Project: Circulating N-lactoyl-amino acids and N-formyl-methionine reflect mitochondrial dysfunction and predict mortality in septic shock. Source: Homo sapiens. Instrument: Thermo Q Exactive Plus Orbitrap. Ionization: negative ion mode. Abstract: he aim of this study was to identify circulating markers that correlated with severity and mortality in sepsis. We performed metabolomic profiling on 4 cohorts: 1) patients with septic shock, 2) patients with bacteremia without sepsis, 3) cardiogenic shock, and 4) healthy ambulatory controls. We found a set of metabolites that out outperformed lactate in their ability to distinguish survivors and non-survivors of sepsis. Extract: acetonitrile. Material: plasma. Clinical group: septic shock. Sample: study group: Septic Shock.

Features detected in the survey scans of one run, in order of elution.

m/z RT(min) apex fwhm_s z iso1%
142.999 4.58 5.7e4 10 - -
132.868 4.58 5.5e4 12 - -
311.061 4.58 4.7e4 5 - -
363.123 4.58 4.4e4 5 - -
176.039 4.58 4.2e4 5 - -
201.038 4.58 4.1e4 13 - -
205.119 4.58 4.0e4 13 - -
263.012 4.58 4.0e4 8 - -
371.149 4.60 5.6e5 6 1 13
129.019 4.60 5.0e5 15 1 5
434.021 4.60 3.5e5 7 1 14
324.094 4.60 2.5e5 12 - -
299.098 4.60 1.6e5 8 - -
331.071 4.60 1.2e5 9 - -
372.097 4.60 1.0e5 5 - -
451.987 4.60 7.1e4 7 - -
543.079 4.60 6.9e4 5 - -
466.149 4.60 5.7e4 12 2 85
161.082 4.60 5.2e4 7 - -
476.032 4.60 4.4e4 5 - -
132.030 4.60 4.2e4 13 - -
437.992 4.60 4.1e4 5 - -
115.004 4.60 3.5e4 12 - -
282.083 4.60 3.4e4 8 - -
416.011 4.62 6.1e5 7 1 16
412.039 4.62 4.3e5 7 1 15
539.139 4.62 4.2e5 7 1 26
147.066 4.62 3.3e5 5 - -
157.025 4.62 3.2e5 5 - -
171.041 4.62 3.1e5 5 - -
892.926 4.62 2.9e5 7 - -
437.034 4.62 2.4e5 6 1 14
113.036 4.62 2.1e5 6 - -
113.061 4.62 2.0e5 6 - -
255.087 4.62 2.0e5 4 - -
410.060 4.62 1.3e5 6 - -
132.996 4.62 1.3e5 11 - -
430.005 4.62 1.2e5 7 - -
212.002 4.62 1.2e5 6 - -
918.942 4.62 1.2e5 7 1 30
316.052 4.62 1.1e5 7 - -
296.099 4.62 1.1e5 10 - -
319.020 4.62 1.0e5 6 - -
298.097 4.62 1.0e5 6 - -
211.001 4.62 9.5e4 4 - -
339.110 4.62 9.4e4 12 - -
393.045 4.62 8.8e4 5 - -
215.104 4.62 8.7e4 10 - -
124.023 4.62 7.9e4 5 - -
498.014 4.62 7.4e4 8 - -
195.034 4.62 7.0e4 5 - -
157.050 4.62 7.0e4 7 - -
302.661 4.62 5.6e4 7 - -
431.984 4.62 5.5e4 7 - -
497.128 4.62 5.4e4 7 - -
372.021 4.62 5.2e4 7 - -
168.012 4.62 4.7e4 5 - -
98.967 4.62 4.4e4 28 - -
432.002 4.62 4.2e4 7 - -
155.046 4.62 3.9e4 19 - -
208.006 4.62 3.9e4 5 - -
104.007 4.62 3.7e4 14 - -
255.035 4.62 3.3e4 8 - -
163.061 4.64 2.3e5 12 - -
511.107 4.64 2.0e5 6 - -
244.032 4.64 1.9e5 6 - -
286.079 4.64 1.5e5 6 - -
368.049 4.64 1.5e5 7 - -
265.123 4.64 1.1e5 5 - -
332.145 4.64 9.3e4 7 - -
529.118 4.64 7.3e4 6 - -
163.008 4.64 5.8e4 5 - -
135.030 4.64 5.6e4 12 - -
173.082 4.64 5.5e4 19 - -
110.007 4.64 4.8e4 5 - -
174.041 4.64 3.9e4 20 - -
123.997 4.64 3.8e4 5 - -
650.169 4.64 3.5e4 5 - -
122.036 4.64 3.4e4 26 - -
114.936 4.64 3.4e4 26 - -
113.024 4.66 5.2e5 11 - -
94.981 4.66 4.1e5 7 - -
141.067 4.66 2.5e5 6 - -
326.125 4.66 2.3e5 7 1 23
178.072 4.66 2.1e5 5 - -
210.077 4.66 1.6e5 6 - -
199.059 4.66 1.2e5 12 - -
197.082 4.66 9.6e4 5 - -
159.077 4.66 9.1e4 5 - -
283.109 4.66 8.7e4 7 - -
152.049 4.66 7.5e4 5 - -
76.970 4.66 6.5e4 13 - -
325.077 4.66 6.4e4 14 - -
123.902 4.66 5.9e4 47 - -
142.996 4.66 5.6e4 10 - -
325.096 4.66 5.5e4 8 - -
344.135 4.66 5.3e4 5 - -
543.281 4.66 4.8e4 5 - -
204.088 4.66 4.8e4 8 - -
217.119 4.66 4.7e4 6 - -
